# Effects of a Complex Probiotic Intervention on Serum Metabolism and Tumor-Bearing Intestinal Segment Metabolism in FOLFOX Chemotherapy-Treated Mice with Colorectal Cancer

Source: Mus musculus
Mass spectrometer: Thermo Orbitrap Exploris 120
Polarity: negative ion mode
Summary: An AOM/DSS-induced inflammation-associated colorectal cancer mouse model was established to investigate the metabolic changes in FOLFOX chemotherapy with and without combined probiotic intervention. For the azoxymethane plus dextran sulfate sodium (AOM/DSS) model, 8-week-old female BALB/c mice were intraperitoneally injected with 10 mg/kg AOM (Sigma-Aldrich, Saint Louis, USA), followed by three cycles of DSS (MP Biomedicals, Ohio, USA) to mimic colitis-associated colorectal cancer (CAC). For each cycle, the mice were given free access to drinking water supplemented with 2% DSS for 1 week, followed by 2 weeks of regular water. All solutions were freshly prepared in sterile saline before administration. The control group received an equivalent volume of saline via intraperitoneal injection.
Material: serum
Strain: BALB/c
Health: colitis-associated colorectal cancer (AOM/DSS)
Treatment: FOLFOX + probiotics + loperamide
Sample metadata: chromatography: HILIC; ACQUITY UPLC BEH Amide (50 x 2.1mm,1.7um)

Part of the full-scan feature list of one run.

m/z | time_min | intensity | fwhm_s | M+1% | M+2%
79.955 | 0.26 | 4.7e6 | 3 | - | -
655.549 | 0.26 | 4.4e6 | 2 | - | -
1038.783 | 0.26 | 2.2e6 | 3 | 75 | -
294.004 | 0.26 | 2.1e6 | 3 | - | -
653.298 | 0.27 | 1.3e7 | 3 | 40 | -
157.123 | 0.27 | 7.8e6 | 2 | - | -
960.737 | 0.27 | 6.9e6 | 3 | - | -
141.016 | 0.27 | 6.7e6 | 3 | - | -
233.011 | 0.27 | 3.1e6 | 3 | - | -
257.138 | 0.27 | 2.9e6 | 3 | - | -
239.128 | 0.28 | 7.4e7 | 2 | - | -
195.138 | 0.28 | 5.3e7 | 2 | - | -
158.060 | 0.28 | 3.3e7 | 3 | - | -
218.996 | 0.28 | 2.7e6 | 3 | - | -
281.247 | 0.31 | 1.9e9 | 7 | 18 | 2
327.232 | 0.31 | 1.0e9 | 2 | 23 | -
303.232 | 0.31 | 6.0e8 | 2 | 21 | -
561.487 | 0.31 | 9.7e7 | 2 | 42 | -
563.502 | 0.31 | 8.3e7 | 2 | - | -
329.247 | 0.31 | 7.0e7 | 2 | 23 | -
537.487 | 0.31 | 6.7e7 | 2 | - | -
535.471 | 0.31 | 5.8e7 | 2 | 47 | -
309.279 | 0.31 | 5.7e7 | 5 | 20 | -
559.471 | 0.31 | 5.1e7 | 2 | 37 | -
305.247 | 0.31 | 5.0e7 | 2 | - | -
293.175 | 0.31 | 4.0e7 | 3 | - | -
301.216 | 0.31 | 3.6e7 | 2 | - | -
331.263 | 0.31 | 3.0e7 | 2 | 23 | -
307.263 | 0.31 | 2.8e7 | 2 | - | -
137.024 | 0.31 | 2.3e7 | 2 | - | -
631.471 | 0.31 | 1.4e7 | 3 | - | -
311.295 | 0.31 | 1.3e7 | 3 | 18 | -
585.486 | 0.31 | 1.2e7 | 3 | - | -
297.279 | 0.31 | 1.2e7 | 3 | - | -
295.262 | 0.31 | 1.1e7 | 6 | - | -
285.270 | 0.31 | 1.0e7 | 7 | - | -
355.263 | 0.31 | 8.5e6 | 2 | - | -
774.540 | 0.31 | 8.5e6 | 2 | 61 | -
557.455 | 0.31 | 7.2e6 | 3 | - | -
533.456 | 0.31 | 6.6e6 | 3 | - | -
509.455 | 0.31 | 5.5e6 | 3 | - | -
776.555 | 0.31 | 4.5e6 | 2 | - | -
337.310 | 0.31 | 4.2e6 | 3 | - | -
213.148 | 0.31 | 3.6e6 | 3 | - | -
339.325 | 0.31 | 3.2e6 | 3 | - | -
510.461 | 0.31 | 3.1e6 | 2 | - | -
237.148 | 0.31 | 3.0e6 | 3 | - | -
816.572 | 0.32 | 6.5e7 | 2 | 48 | -
864.572 | 0.32 | 3.2e7 | 2 | 54 | -
844.603 | 0.32 | 2.7e7 | 3 | - | -
840.572 | 0.32 | 1.8e7 | 2 | 60 | -
869.608 | 0.32 | 7.2e6 | 2 | - | -
846.616 | 0.32 | 6.0e6 | 3 | 37 | -
893.607 | 0.32 | 4.1e6 | 2 | - | -
819.548 | 0.33 | 1.6e7 | 3 | 46 | -
871.578 | 0.33 | 3.7e6 | 3 | - | -
1012.791 | 0.33 | 3.5e6 | 3 | - | -
146.965 | 0.33 | 3.4e6 | 6 | - | -
129.055 | 0.34 | 3.4e7 | 3 | - | -
249.006 | 0.34 | 1.3e7 | 5 | - | -
847.578 | 0.34 | 1.0e7 | 3 | 50 | -
821.561 | 0.34 | 9.5e6 | 3 | - | -
867.546 | 0.34 | 5.6e6 | 3 | 53 | -
843.547 | 0.34 | 3.6e6 | 3 | 77 | -
1090.834 | 0.34 | 2.4e6 | 3 | - | -
1038.804 | 0.35 | 6.9e6 | 5 | 65 | -
1040.819 | 0.35 | 6.6e6 | 4 | 58 | -
1064.820 | 0.35 | 4.1e6 | 4 | 60 | -
1066.836 | 0.35 | 4.0e6 | 4 | 54 | -
1086.802 | 0.35 | 3.5e6 | 5 | 52 | -
379.251 | 0.35 | 3.3e6 | 3 | - | -
1062.802 | 0.35 | 3.0e6 | 4 | 61 | -
1088.818 | 0.35 | 2.9e6 | 3 | 57 | -
1084.789 | 0.35 | 2.9e6 | 5 | 103 | -
429.284 | 0.35 | 2.8e6 | 6 | - | -
363.250 | 0.35 | 2.4e6 | 5 | - | -
281.274 | 0.35 | 2.1e6 | 5 | - | -
254.981 | 0.36 | 6.6e7 | 3 | 8 | 4
377.235 | 0.36 | 8.4e6 | 4 | 25 | -
335.078 | 0.36 | 8.2e6 | 4 | - | -
375.219 | 0.36 | 6.2e6 | 5 | 25 | -
334.081 | 0.36 | 2.3e6 | 3 | - | -
175.024 | 0.36 | 2.2e6 | 3 | - | -
283.263 | 0.37 | 4.9e8 | 7 | 19 | -
565.518 | 0.37 | 1.8e7 | 3 | 37 | -
583.470 | 0.37 | 7.7e6 | 4 | 46 | -
585.485 | 0.37 | 7.1e6 | 3 | 44 | -
587.501 | 0.37 | 3.8e6 | 3 | - | -
589.517 | 0.37 | 3.0e6 | 3 | - | -
581.453 | 0.37 | 2.8e6 | 4 | - | -
1112.822 | 0.37 | 2.7e6 | 3 | 59 | -
279.232 | 0.38 | 1.8e9 | 7 | 20 | -
327.232 | 0.38 | 6.5e8 | 3 | 23 | 2
277.216 | 0.38 | 7.7e7 | 3 | - | -
561.486 | 0.38 | 5.7e7 | 3 | 37 | -
563.502 | 0.38 | 4.5e7 | 3 | 37 | -
427.178 | 0.38 | 4.3e7 | 3 | 29 | -
535.471 | 0.38 | 4.0e7 | 3 | 35 | -
559.471 | 0.38 | 3.9e7 | 3 | 32 | -
537.487 | 0.38 | 3.7e7 | 3 | 37 | -
655.470 | 0.38 | 2.7e7 | 2 | 45 | -
269.247 | 0.38 | 2.5e7 | 4 | - | -
344.152 | 0.38 | 2.1e7 | 3 | - | -
539.503 | 0.38 | 1.5e7 | 3 | 33 | -
267.232 | 0.38 | 1.3e7 | 8 | - | -
631.470 | 0.38 | 1.3e7 | 3 | 45 | 21
607.470 | 0.38 | 1.2e7 | 5 | 34 | -
609.485 | 0.38 | 8.2e6 | 3 | 33 | -
567.533 | 0.38 | 3.9e6 | 3 | - | -
325.216 | 0.38 | 3.5e6 | 3 | - | -
629.452 | 0.38 | 3.3e6 | 3 | - | -
611.502 | 0.38 | 3.0e6 | 3 | - | -
182.045 | 0.38 | 2.1e6 | 3 | - | -
255.232 | 0.39 | 1.9e9 | 3 | 18 | 1
253.216 | 0.39 | 1.7e8 | 3 | 18 | 7
227.201 | 0.39 | 6.8e7 | 2 | 18 | -
511.471 | 0.39 | 5.0e7 | 2 | 38 | 7
241.216 | 0.39 | 2.1e7 | 3 | 13 | -
263.022 | 0.39 | 2.1e7 | 3 | 11 | -
251.201 | 0.39 | 1.2e7 | 3 | - | -
249.185 | 0.39 | 9.9e6 | 2 | - | -
351.219 | 0.39 | 9.8e6 | 5 | 16 | -
533.455 | 0.39 | 8.7e6 | 3 | 43 | -
171.056 | 0.39 | 8.1e6 | 3 | - | -
516.258 | 0.39 | 7.2e6 | 2 | - | -
509.455 | 0.39 | 7.0e6 | 4 | 50 | -
403.268 | 0.39 | 4.8e6 | 3 | - | -
173.071 | 0.39 | 3.7e6 | 2 | - | -
239.200 | 0.39 | 3.6e6 | 3 | - | -
133.991 | 0.39 | 3.1e6 | 3 | - | -
213.185 | 0.39 | 2.7e6 | 3 | - | -
167.061 | 0.39 | 2.6e6 | 3 | - | -
275.200 | 0.39 | 2.1e6 | 3 | - | -
317.211 | 0.41 | 9.3e7 | 2 | 21 | -
345.242 | 0.41 | 1.9e7 | 2 | - | -
223.169 | 0.41 | 1.5e7 | 3 | - | -
225.185 | 0.41 | 1.4e7 | 2 | - | -
197.154 | 0.41 | 9.3e6 | 2 | - | -
762.502 | 0.41 | 6.2e6 | 3 | - | -
127.998 | 0.41 | 5.9e6 | 3 | - | -
251.015 | 0.41 | 3.9e6 | 2 | - | -
319.227 | 0.42 | 1.0e9 | 3 | 22 | -
343.226 | 0.42 | 9.0e7 | 2 | 25 | -
883.530 | 0.42 | 4.0e7 | 3 | 54 | 18
321.242 | 0.42 | 2.0e7 | 3 | - | -
271.227 | 0.42 | 1.4e7 | 3 | 18 | -
248.079 | 0.42 | 7.0e6 | 2 | - | -
773.530 | 0.42 | 5.6e6 | 3 | - | -
115.039 | 0.42 | 5.6e6 | 2 | - | -
309.169 | 0.42 | 5.3e6 | 2 | - | -
205.034 | 0.42 | 2.6e6 | 3 | - | -
157.123 | 0.43 | 6.6e7 | 3 | - | -
293.174 | 0.43 | 6.1e7 | 2 | - | -
295.226 | 0.43 | 4.4e7 | 3 | 18 | -
297.242 | 0.43 | 3.1e7 | 3 | 18 | -
221.154 | 0.43 | 9.1e6 | 3 | - | -
269.211 | 0.43 | 8.6e6 | 3 | 16 | -
169.123 | 0.43 | 4.6e6 | 3 | - | -
195.138 | 0.43 | 3.8e6 | 2 | - | -
359.221 | 0.43 | 3.7e6 | 3 | - | -
129.055 | 0.44 | 6.3e8 | 3 | 1 | 1
241.180 | 0.44 | 5.0e7 | 3 | 14 | -
239.164 | 0.44 | 3.3e7 | 2 | 15 | -
335.221 | 0.44 | 1.8e7 | 4 | 21 | -
267.195 | 0.44 | 6.6e6 | 3 | - | -
557.455 | 0.44 | 5.1e6 | 3 | 41 | -
185.117 | 0.44 | 4.5e6 | 5 | - | -
886.614 | 0.44 | 3.4e6 | 2 | 54 | -
914.643 | 0.44 | 2.9e6 | 2 | 64 | -
888.627 | 0.44 | 2.5e6 | 2 | 35 | -
279.195 | 0.44 | 2.4e6 | 5 | - | -
758.575 | 0.45 | 1.9e7 | 2 | 50 | -
80.916 | 0.45 | 1.5e7 | 3 | - | -
431.209 | 0.45 | 9.2e6 | 3 | 24 | -
158.201 | 0.45 | 8.0e6 | 3 | - | -
143.107 | 0.45 | 5.2e6 | 3 | - | -
447.133 | 0.45 | 4.4e6 | 2 | - | -
243.195 | 0.45 | 3.4e6 | 3 | - | -
533.018 | 0.45 | 2.8e6 | 2 | - | -
196.028 | 0.45 | 2.4e6 | 3 | - | -
971.657 | 0.45 | 2.1e6 | 2 | 73 | -
297.133 | 0.46 | 3.6e6 | 3 | - | -
778.480 | 0.46 | 3.0e6 | 2 | 49 | 98
251.128 | 0.46 | 2.3e6 | 3 | - | -
80.916 | 0.47 | 1.2e8 | 2 | - | -
78.919 | 0.47 | 1.1e8 | 2 | - | -
202.050 | 0.47 | 2.4e7 | 3 | 11 | -
213.149 | 0.47 | 7.1e6 | 3 | 12 | -
313.237 | 0.47 | 4.6e6 | 5 | 16 | -
115.040 | 0.48 | 1.2e8 | 5 | 6 | -
215.164 | 0.48 | 2.9e6 | 3 | - | -
838.478 | 0.48 | 2.5e6 | 4 | 42 | -
866.505 | 0.48 | 2.3e6 | 3 | 36 | 25
815.527 | 0.49 | 4.1e6 | 3 | 40 | -
761.579 | 0.50 | 4.9e6 | 7 | 41 | 17
207.102 | 0.50 | 3.5e6 | 3 | 13 | -
253.143 | 0.50 | 2.2e6 | 7 | - | -
94.980 | 0.52 | 3.0e6 | 9 | - | -
359.185 | 0.52 | 2.1e6 | 3 | 26 | -
141.016 | 0.53 | 3.1e6 | 9 | - | -
